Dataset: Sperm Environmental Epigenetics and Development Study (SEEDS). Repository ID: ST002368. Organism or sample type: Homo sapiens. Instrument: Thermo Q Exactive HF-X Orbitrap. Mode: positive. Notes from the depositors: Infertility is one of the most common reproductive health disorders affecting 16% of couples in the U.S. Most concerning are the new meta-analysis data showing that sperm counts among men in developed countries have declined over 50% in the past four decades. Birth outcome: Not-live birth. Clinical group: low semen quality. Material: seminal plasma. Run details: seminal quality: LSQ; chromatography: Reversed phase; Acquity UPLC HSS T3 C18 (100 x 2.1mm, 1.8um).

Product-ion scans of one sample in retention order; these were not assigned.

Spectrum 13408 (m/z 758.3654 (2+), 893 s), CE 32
ProductMz;Relative intensity
598.8917;1000
596.8952;533
599.8924;389
439.9153;371
405.8742;152
917.8480;142
435.9220;135
755.8625;135
584.9092;132
612.9036;129
918.8422;118
437.9205;117
597.9000;113
453.9293;110
594.8964;100
440.9182;100
916.8375;98
600.8862;84
613.8983;83
397.9023;82
291.8071;81
759.8688;74

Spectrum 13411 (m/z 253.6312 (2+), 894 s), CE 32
ProductMz;Relative intensity
197.1172;1000
148.5322;604
157.5377;417
98.9839;312
141.0546;293
175.0073;260
253.6317;255
84.9594;215
184.0744;186
129.5244;182
57.0703;170
244.6246;164
163.0050;138
95.0849;137
104.1070;136
221.0112;134
109.1016;111
112.9914;105
239.9419;104
198.1205;101
120.5196;97
285.1724;77

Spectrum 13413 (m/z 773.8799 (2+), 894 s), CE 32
ProductMz;Relative intensity
598.8935;1000
439.9164;448
757.8710;438
916.8539;326
599.9012;278
584.9049;275
612.9048;228
596.8950;222
917.8262;184
758.8619;164
405.8750;150
755.8589;120
435.9200;116
771.8630;115
440.9209;108
597.8923;107
453.9258;107
743.8804;102
437.9185;98
291.8060;87
1075.8127;86
307.7990;86

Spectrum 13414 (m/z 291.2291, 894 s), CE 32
ProductMz;Relative intensity
291.2255;1000
218.8678;689
220.8840;384
249.1853;358
259.1164;281
176.0801;232
219.8758;222
202.8726;193
208.8824;173
84.9605;121
263.8304;120
276.9433;101
80.9478;99
262.8268;90
190.8722;89
90.9472;88
191.8794;85
130.1054;85
201.8651;82

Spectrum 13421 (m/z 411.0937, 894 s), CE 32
ProductMz;Relative intensity
411.0933;1000
80.9480;33
57.0698;20
401.7223;19
373.2454;17

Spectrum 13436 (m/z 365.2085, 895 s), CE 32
ProductMz;Relative intensity
365.2106;1000
336.9324;572
218.8680;351
202.8742;149
220.8844;138
318.9207;107
80.9485;89
337.9264;68
351.1794;48
347.1919;46
325.1375;43
84.9597;41
298.6881;36
125.8284;34
62.9814;34
161.1718;33
50.0647;33
194.9870;32
125.1068;32

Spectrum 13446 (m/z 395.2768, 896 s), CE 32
ProductMz;Relative intensity
395.2772;1000
395.4655;6
395.0355;6

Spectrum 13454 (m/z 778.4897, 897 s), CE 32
ProductMz;Relative intensity
778.4890;1000
760.4794;62
536.3438;42
400.2820;35
93.0707;32
234.1477;32
446.2939;31
687.6899;31
524.3330;28
328.3812;27
72.0445;26

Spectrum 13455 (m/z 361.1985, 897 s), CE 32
ProductMz;Relative intensity
361.1960;1000
329.1961;10
80.9472;9

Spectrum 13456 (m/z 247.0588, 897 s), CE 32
ProductMz;Relative intensity
219.0278;1000
233.0426;933
189.0166;558
201.0158;484
171.0064;381
203.0313;332
215.0299;317
215.0899;286
84.9601;100
232.9271;97
153.9228;86
185.0210;82
184.9131;80
205.0060;77
95.0871;76
152.9951;67

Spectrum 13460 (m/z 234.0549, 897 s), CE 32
ProductMz;Relative intensity
145.0497;1000
202.0488;690
174.0525;392
72.9374;228
90.9479;211
84.9600;190
142.9807;183
55.9346;177
80.9479;171
156.0420;170
173.0486;169
165.9945;167
158.9051;144
220.0278;137
102.9486;125
118.9436;119
215.1712;118
140.8964;117
192.0638;115
113.9509;115
206.9269;109
128.9623;98

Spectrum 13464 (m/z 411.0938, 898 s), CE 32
ProductMz;Relative intensity
411.0927;1000
355.2130;43
80.9479;34
337.2105;30
58.0384;19

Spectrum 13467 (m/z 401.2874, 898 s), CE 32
ProductMz;Relative intensity
401.2885;1000
80.9481;8
145.0700;6
182.9509;6

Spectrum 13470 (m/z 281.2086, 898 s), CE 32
ProductMz;Relative intensity
281.2124;1000
80.9482;279
180.8892;230
165.0909;223
208.8798;205
109.1010;202
226.8936;183
81.0706;181
95.0854;180
99.0442;149
57.0701;136
84.9602;122
97.1007;122
238.8924;116
263.2428;111
121.1016;103
90.0516;101
220.9061;92

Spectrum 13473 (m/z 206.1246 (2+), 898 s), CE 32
ProductMz;Relative intensity
191.9721;1000
177.9567;794
145.9666;618
127.9562;491
159.9463;383
163.9772;228
141.9353;144
144.9591;143
173.9606;127
83.9299;108
116.0530;79
102.9482;72
159.9818;60
192.9731;53
84.9384;47
99.0802;44

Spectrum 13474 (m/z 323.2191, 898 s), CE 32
ProductMz;Relative intensity
208.8837;1000
308.9352;760
323.2145;652
218.8659;469
190.8722;415
206.8672;334
72.9370;305
220.8834;214
84.9373;210
224.8777;191
290.9259;175
80.9476;160
191.8807;144
236.8790;138
252.8736;108
248.8758;104
209.8889;104
226.8959;102
277.0965;96
207.8751;96
102.9488;95
202.8729;94

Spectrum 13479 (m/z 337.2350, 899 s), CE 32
ProductMz;Relative intensity
337.2369;1000
218.8682;912
202.8721;555
220.8850;480
308.9774;406
290.9654;360
322.9213;229
308.9014;210
219.8719;190
258.8621;143
203.8783;136
230.8653;132
67.9353;126
208.8830;125
201.8648;122
80.9478;122
51.9402;118
272.9507;107
305.2444;103
84.9589;92
95.0858;91
234.9019;89

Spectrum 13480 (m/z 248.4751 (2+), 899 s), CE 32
ProductMz;Relative intensity
220.9058;1000
202.8960;762
188.9681;501
202.9852;445
99.0804;417
170.9577;360
80.9477;292
159.0661;264
227.4526;264
216.0168;262
220.9947;253
184.8853;228
206.9783;197
174.8998;189
217.0105;178
156.8903;176
152.9478;152
139.0726;151
238.9181;150
192.9107;143
90.9867;142
58.9607;138

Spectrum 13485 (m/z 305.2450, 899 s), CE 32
ProductMz;Relative intensity
305.2435;1000
220.8843;764
218.8683;632
202.8731;420
219.8742;229
201.8660;204
67.9351;188
203.8792;186
290.9640;184
51.9401;112
242.9066;109
276.8517;104
234.8988;91
216.8890;91
221.8846;75
230.8684;60
84.9376;58
102.9472;57
217.8600;55
258.8422;38
185.8709;33
236.8746;32

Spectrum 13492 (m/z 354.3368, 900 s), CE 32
ProductMz;Relative intensity
83.0857;1000
97.1011;934
69.0701;749
95.0859;670
111.1171;615
57.0701;566
81.0700;523
109.1012;438
71.0859;364
123.1174;348
73.0473;331
319.2971;324
80.9473;305
161.1326;278
67.0545;253
245.2308;243
285.0103;237
125.1327;223
55.0549;199
337.3132;194
121.1014;193
169.8547;192

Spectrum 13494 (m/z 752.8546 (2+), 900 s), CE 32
ProductMz;Relative intensity
598.8887;1000
439.9166;593
599.8898;320
405.8712;172
757.8481;123
584.8798;120
453.9270;120
435.9222;116
711.8044;115
552.8481;106
814.7587;102
380.7371;97
596.8989;95
309.8130;88
302.7916;79
512.8397;78
440.9121;76
325.8093;72
556.8633;70
276.9441;68
621.7883;67
545.7072;66

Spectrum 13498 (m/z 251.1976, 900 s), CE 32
ProductMz;Relative intensity
173.0111;1000
98.9843;997
161.0108;677
251.2003;419
219.0168;375
99.0799;298
158.9958;241
143.0005;232
191.0213;222
80.9477;188
116.9844;186
206.9816;182
95.0858;149
139.0735;141
173.0417;132
170.9955;128
149.0231;111
84.9594;109
188.9713;103
218.9763;101
219.0592;97
217.1270;94

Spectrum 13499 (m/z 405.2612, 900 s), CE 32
ProductMz;Relative intensity
405.2648;1000
80.9479;166
325.2642;88
186.1836;76
204.0692;68

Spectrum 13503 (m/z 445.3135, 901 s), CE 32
ProductMz;Relative intensity
445.3163;1000
80.9475;95
399.5295;50
279.7207;42
294.6170;42

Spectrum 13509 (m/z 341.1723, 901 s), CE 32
ProductMz;Relative intensity
341.1721;1000
309.2072;19

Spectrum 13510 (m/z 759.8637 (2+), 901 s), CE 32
ProductMz;Relative intensity
598.8914;1000
599.8920;291
439.9162;288
757.8667;197
596.8965;175
405.8727;118
453.9272;105
435.9223;105
597.8976;99
920.8372;95
584.9057;78
291.8057;66
440.9171;60
612.8896;57
600.8920;57
397.9042;55
538.8691;47
556.8759;47
423.8820;45
307.8047;45
437.9164;44
303.8043;41

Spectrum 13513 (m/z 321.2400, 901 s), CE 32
ProductMz;Relative intensity
306.9432;1000
222.8837;872
289.1814;745
206.8882;734
303.2263;733
292.9229;715
204.8736;701
80.9478;679

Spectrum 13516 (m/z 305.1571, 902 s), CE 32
ProductMz;Relative intensity
305.1600;1000
220.8842;541
218.8690;415
202.8735;305
219.8739;151
201.8644;142
67.9348;140
290.9589;133
203.8787;112
234.8992;102
242.9059;81
51.9405;79
276.8554;64
112.1206;58
111.1176;57
216.8897;47
221.8856;38
230.8681;36
258.8460;32
236.8820;30
277.8516;30
200.1732;29

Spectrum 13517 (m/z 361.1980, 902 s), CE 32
ProductMz;Relative intensity
361.1944;1000
329.1992;111
84.9601;60
80.9487;60
68.8877;32

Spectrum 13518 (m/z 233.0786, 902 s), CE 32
ProductMz;Relative intensity
201.0449;1000
173.0486;718
155.0383;246
84.9599;208
219.0270;201
191.0595;156
100.9912;96
205.0093;94
99.0804;79
189.0158;71
219.0600;60
187.0010;55
56.9652;52
183.0324;50
